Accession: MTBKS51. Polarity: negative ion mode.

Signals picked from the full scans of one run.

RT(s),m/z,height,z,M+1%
343,174.875,1.0e1,-,-
344,587.169,3.1e1,-,-
344,677.143,2.9e1,-,-
344,602.264,1.7e1,-,-
344,761.213,5.1e0,-,-
344,742.051,3.3e0,-,-
344,162.897,3.0e0,-,-
345,691.095,3.9e1,-,-
345,587.254,1.2e1,-,-
345,807.984,7.1e0,-,-
345,367.100,3.5e1,-,-
345,737.087,2.9e1,-,-
345,690.088,1.9e1,-,-
345,692.112,1.4e1,-,-
346,162.981,1.0e1,-,-
346,689.112,8.1e0,-,-
346,114.940,6.7e0,-,-
346,695.238,1.0e1,-,-
346,262.858,9.1e0,-,-
347,100.933,1.3e1,-,-
347,117.925,1.2e1,-,-
347,134.894,4.1e0,-,-
347,146.938,1.5e1,-,-
347,738.126,7.0e0,-,-
348,125.876,7.1e0,-,-
348,183.021,1.2e1,-,-
348,777.292,8.1e0,-,-
349,807.322,1.9e1,-,-
349,217.866,1.0e1,-,-
349,134.992,8.7e0,-,-
349,190.923,8.1e0,-,-
349,819.315,3.0e0,-,-
350,206.972,1.8e1,-,-
350,117.937,9.1e0,-,-
350,134.889,7.1e0,-,-
350,270.864,6.1e0,-,-
350,521.069,5.1e0,-,-
351,523.348,2.2e1,-,-
351,469.110,6.5e0,-,-
351,101.930,5.1e0,-,-
351,101.947,4.1e0,-,-
352,156.895,3.0e0,-,-
352,521.334,2.3e1,-,-
352,178.977,1.2e1,-,-
352,134.985,1.1e1,-,-
352,561.309,8.1e0,-,-
352,535.313,5.1e0,-,-
353,521.326,2.8e1,-,-
353,218.868,9.8e0,-,-
353,847.307,8.1e0,-,-
354,758.216,5.1e0,-,-
354,853.331,3.6e0,-,-
355,103.923,1.5e1,-,-
355,173.867,1.1e1,-,-
356,145.934,8.1e0,-,-
356,174.876,6.1e0,-,-
356,128.877,3.0e0,-,-
356,430.125,2.8e1,-,-
356,565.339,7.1e0,-,-
356,127.873,5.4e0,-,-
357,147.891,5.1e0,-,-
358,134.989,1.1e1,-,-
359,546.079,2.8e1,-,-
359,556.052,2.7e1,-,-
359,474.084,1.5e1,-,-
360,1006.141,2.8e1,1,75
360,955.213,1.8e1,-,-
360,152.898,1.5e1,-,-
360,1008.105,1.3e1,-,-
360,953.221,3.5e1,-,-
360,518.086,2.3e1,-,-
360,624.989,1.5e1,-,-
360,541.058,1.1e1,-,-
361,532.029,2.8e1,-,-
361,969.218,2.5e1,-,-
361,691.957,1.9e1,-,-
361,1022.166,1.7e1,-,-
361,530.026,1.3e1,-,-
361,587.047,2.3e1,-,-
361,633.254,1.7e1,-,-
361,645.263,5.1e0,-,-
362,115.924,2.1e1,-,-
362,593.036,1.8e1,-,-
362,226.881,1.0e1,-,-
362,371.111,2.3e1,-,-
364,134.986,1.2e1,-,-
365,103.920,1.4e1,-,-
365,145.931,1.1e1,-,-
365,178.976,1.5e1,-,-
366,178.983,1.3e1,-,-
366,218.862,1.2e1,-,-
367,225.114,1.5e1,-,-
367,115.920,2.4e1,-,-
367,519.321,2.1e1,-,-
367,187.851,5.1e0,-,-
368,144.925,9.7e0,-,-
368,661.254,8.1e0,-,-
368,183.018,1.1e1,-,-
368,173.870,8.7e0,-,-
368,731.066,4.1e0,-,-
369,100.932,1.3e1,-,-
370,521.331,1.8e1,-,-
370,162.984,1.1e1,-,-
370,142.941,5.1e0,-,-
371,593.164,1.6e1,-,-
372,118.991,8.5e0,-,-
373,603.296,6.1e0,-,-
373,187.849,6.1e0,-,-
374,115.922,2.4e1,-,-
375,137.010,4.0e1,-,-
375,678.144,7.1e0,-,-
376,190.924,1.1e1,-,-
377,146.937,1.6e1,-,-
378,117.930,1.5e1,-,-
378,183.016,1.1e1,-,-
378,144.926,1.0e1,-,-
378,613.169,8.1e0,-,-
378,169.877,4.1e0,-,-
379,114.936,1.0e1,-,-
379,118.990,8.1e0,-,-
380,125.875,1.2e1,-,-
380,145.927,1.2e1,-,-
380,217.858,5.6e0,-,-
381,640.106,3.7e1,-,-
381,178.976,7.1e0,-,-
381,225.894,5.1e0,-,-
381,179.112,2.4e1,-,-
381,115.918,2.2e1,-,-
381,438.035,1.7e1,-,-
382,179.105,2.7e1,-,-
382,125.871,8.5e0,-,-
382,123.903,6.1e0,-,-
383,595.119,2.0e1,-,-
383,117.926,1.2e1,-,-
383,102.949,2.7e1,-,-
383,100.934,1.7e1,-,-
383,135.116,1.3e1,-,-
383,134.892,9.1e0,-,-
384,115.001,6.1e0,-,-
385,117.930,1.6e1,-,-
386,118.994,1.0e1,-,-
387,206.974,2.1e1,-,-
387,146.941,1.8e1,-,-
387,173.874,1.7e1,-,-
387,178.978,1.3e1,-,-
387,262.858,9.1e0,-,-
388,605.360,9.1e0,-,-
388,183.014,1.4e1,-,-
389,561.328,7.7e0,-,-
390,145.926,9.9e0,-,-
390,122.896,6.1e0,-,-
390,162.981,1.4e1,-,-
391,137.010,3.6e1,-,-
391,270.869,5.1e0,-,-
391,478.117,1.5e1,-,-
393,215.872,6.1e0,-,-
395,118.927,6.1e0,-,-
395,123.897,5.1e0,-,-
396,218.866,8.1e0,-,-
397,206.976,2.6e1,-,-
397,677.135,1.5e1,-,-
397,218.873,1.5e1,-,-
398,603.317,1.2e1,-,-
398,483.284,3.0e0,-,-
398,118.992,9.1e0,-,-
399,183.019,1.4e1,-,-
400,178.851,5.1e0,-,-
401,103.922,1.9e1,-,-
401,445.149,1.2e1,-,-
401,118.997,9.1e0,-,-
401,162.978,1.3e1,-,-
401,543.329,9.1e0,-,-
401,162.893,4.1e0,-,-
402,145.931,1.8e1,-,-
402,117.931,1.9e1,-,-
402,100.933,1.5e1,-,-
402,127.863,5.1e0,-,-
403,133.011,5.1e0,-,-
404,115.922,3.0e1,-,-
405,190.925,9.1e0,-,-
405,128.934,5.1e0,-,-
406,677.129,7.4e0,-,-
406,136.898,7.1e0,-,-
406,127.869,1.0e1,-,-
406,101.934,8.1e0,-,-
407,134.989,1.2e1,-,-
407,157.863,5.1e0,-,-
407,272.779,3.0e0,-,-
407,183.013,1.5e1,-,-
408,117.928,1.9e1,-,-
408,173.872,1.4e1,-,-
409,125.874,1.5e1,-,-
409,104.931,4.1e0,-,-
409,141.878,4.1e0,-,-
410,103.920,1.5e1,-,-
410,175.866,7.1e0,-,-
410,114.936,1.1e1,-,-
410,144.925,1.1e1,-,-
410,122.896,5.1e0,-,-
411,102.949,3.8e1,-,-
412,127.869,1.0e1,-,-
412,112.982,7.3e0,-,-
413,162.982,1.4e1,-,-
414,137.009,4.1e1,-,-
415,125.871,2.1e1,-,-
415,146.943,1.3e1,-,-
416,206.976,2.2e1,-,-
416,134.986,1.3e1,-,-
416,143.099,6.1e0,-,-
416,117.930,1.8e1,-,-
416,136.889,3.0e0,-,-
419,144.920,1.7e1,-,-
419,134.892,1.0e1,-,-
419,128.927,6.1e0,-,-
419,145.932,1.8e1,-,-
419,206.828,3.0e0,-,-
420,136.909,4.4e0,-,-
420,219.856,3.0e0,-,-
421,307.860,6.1e0,-,-
422,127.870,1.1e1,-,-
422,134.984,1.0e1,-,-
422,101.935,9.1e0,-,-
422,197.803,4.1e0,-,-
422,153.870,4.1e0,-,-
422,165.909,7.1e0,-,-
422,125.931,6.1e0,-,-
423,629.111,3.0e0,-,-
424,162.984,1.2e1,-,-
425,114.943,1.0e1,-,-
425,134.990,9.5e0,-,-
425,208.832,5.1e0,-,-
425,142.880,4.1e0,-,-
425,479.208,3.0e0,-,-
425,262.866,1.6e1,-,-
425,130.885,5.1e0,-,-
425,118.934,4.1e0,-,-
425,500.781,2.0e0,-,-
426,144.887,5.7e0,-,-
427,112.987,8.1e0,-,-
428,160.845,9.1e0,-,-
428,125.876,2.0e1,-,-
428,173.871,1.4e1,-,-
429,100.934,1.9e1,-,-
429,332.801,3.0e0,-,-
429,129.939,2.0e0,-,-
429,583.273,2.0e0,-,-
430,135.897,9.1e0,-,-
430,134.986,8.3e0,-,-
431,146.938,2.1e1,-,-
431,334.792,5.1e0,-,-
432,209.852,3.0e0,-,-
433,218.867,1.5e1,-,-
433,157.867,5.1e0,-,-
433,145.925,9.1e0,-,-
433,235.930,4.1e0,-,-
434,122.896,5.9e0,-,-
434,118.923,4.1e0,-,-
434,127.875,1.4e1,-,-
434,205.845,5.1e0,-,-
434,133.899,3.0e0,-,-
435,123.905,1.2e1,-,-
435,187.848,6.1e0,-,-
435,143.942,3.0e0,-,-
435,135.903,1.1e1,-,-
435,161.916,3.0e0,-,-
435,138.902,2.0e0,-,-
436,137.009,4.3e1,-,-
436,162.985,1.5e1,-,-
436,101.934,1.1e1,-,-
436,151.926,3.0e0,-,-
436,842.492,2.0e0,-,-
437,1030.389,4.1e0,-,-
437,152.894,4.1e0,-,-
437,197.860,2.0e0,-,-
437,165.860,2.0e0,-,-
437,136.893,8.9e0,-,-
437,175.879,4.1e0,-,-
438,614.255,2.0e0,-,-
438,174.873,1.5e1,-,-
438,178.979,7.7e0,-,-
439,118.936,8.1e0,-,-
440,103.922,2.0e1,-,-
440,183.014,1.4e1,-,-
441,125.874,2.4e1,-,-
441,181.906,3.0e0,-,-
441,143.872,3.0e0,-,-
442,160.840,7.1e0,-,-
442,586.098,3.0e0,-,-
442,122.892,4.1e0,-,-
442,129.938,3.0e0,-,-
442,128.880,3.0e0,-,-
442,132.874,2.0e0,-,-
443,190.924,1.0e1,-,-
443,332.812,2.0e0,-,-
443,103.918,1.1e1,-,-
443,126.882,6.1e0,-,-
443,208.968,2.0e0,-,-
444,173.872,1.8e1,-,-
444,725.135,3.0e0,-,-
445,206.974,2.0e1,-,-
445,178.980,1.1e1,-,-
445,112.987,5.1e0,-,-
445,307.851,4.1e0,-,-
446,145.932,1.4e1,-,-
446,217.865,9.7e0,-,-
446,159.865,6.1e0,-,-
446,426.095,2.3e0,-,-
447,205.914,2.0e0,-,-
448,352.852,1.2e1,-,-
448,227.787,4.1e0,-,-
448,103.923,1.4e1,-,-
448,262.849,1.1e1,-,-
448,118.931,9.4e0,-,-
448,160.836,4.1e0,-,-
449,180.900,6.8e0,-,-
449,169.880,4.1e0,-,-
449,194.911,2.0e0,-,-
449,183.016,1.3e1,-,-
450,134.893,1.3e1,-,-
450,178.977,1.2e1,-,-
450,118.995,7.1e0,-,-
450,186.869,5.1e0,-,-
450,126.876,3.0e0,-,-
450,181.890,3.0e0,-,-
450,130.878,2.6e0,-,-
450,832.543,2.0e0,-,-
451,102.949,3.0e1,-,-
451,187.853,1.1e1,-,-
451,519.715,2.0e0,-,-
451,146.942,2.0e1,-,-
451,457.787,5.1e0,-,-
452,137.011,3.7e1,-,-
452,144.922,1.5e1,-,-
452,135.902,1.4e1,-,-
452,145.928,1.2e1,-,-
452,136.899,1.0e1,-,-
452,163.852,7.2e0,-,-
452,127.873,1.8e1,-,-
453,235.935,7.2e0,-,-
453,155.864,7.1e0,-,-
453,162.889,6.1e0,-,-
453,143.996,4.1e0,-,-
453,603.342,5.1e0,-,-
453,118.903,2.0e0,-,-
454,163.904,5.1e0,-,-
454,583.308,2.0e0,-,-
455,162.892,4.1e0,-,-
457,125.875,2.9e1,-,-
457,183.013,1.3e1,-,-
457,146.934,1.3e1,-,-
457,352.855,1.0e1,-,-
457,122.896,6.1e0,-,-
458,118.993,7.1e0,-,-
458,206.827,4.1e0,-,-
458,418.810,4.1e0,-,-
459,103.922,1.5e1,-,-
459,144.923,1.5e1,-,-
459,160.849,9.1e0,-,-
459,379.780,8.1e0,-,-
459,469.778,7.1e0,-,-
459,195.824,2.0e0,-,-
460,973.557,2.0e0,-,-
460,344.810,2.0e0,-,-
460,352.873,1.1e1,-,-
460,182.954,2.0e0,-,-
461,217.867,1.3e1,-,-
461,118.996,1.0e1,-,-
461,101.932,7.4e0,-,-
461,162.841,6.1e0,-,-
461,142.887,3.0e0,-,-
462,134.986,1.3e1,-,-
462,123.906,6.1e0,-,-
464,103.922,1.6e1,-,-
464,145.932,1.5e1,-,-
464,469.788,9.1e0,-,-
464,151.876,6.1e0,-,-
464,132.905,3.0e0,-,-
464,288.771,2.0e0,-,-
464,125.875,2.7e1,-,-
466,127.871,2.1e1,-,-
466,128.927,5.1e0,-,-
466,126.885,4.1e0,-,-
466,134.990,1.1e1,-,-
466,162.837,7.2e0,-,-
466,135.894,6.1e0,-,-
467,150.908,4.1e0,-,-
467,134.896,1.2e1,-,-
468,115.921,3.7e1,-,-
468,165.908,5.3e0,-,-
468,379.784,4.1e0,-,-
468,658.621,3.0e0,-,-
468,199.851,7.1e0,-,-
468,756.551,3.0e0,-,-
470,100.933,2.4e1,-,-
470,127.866,8.1e0,-,-
470,122.886,3.0e0,-,-
471,173.873,2.2e1,-,-
471,135.900,9.1e0,-,-
471,118.992,6.1e0,-,-
471,118.940,3.3e0,-,-
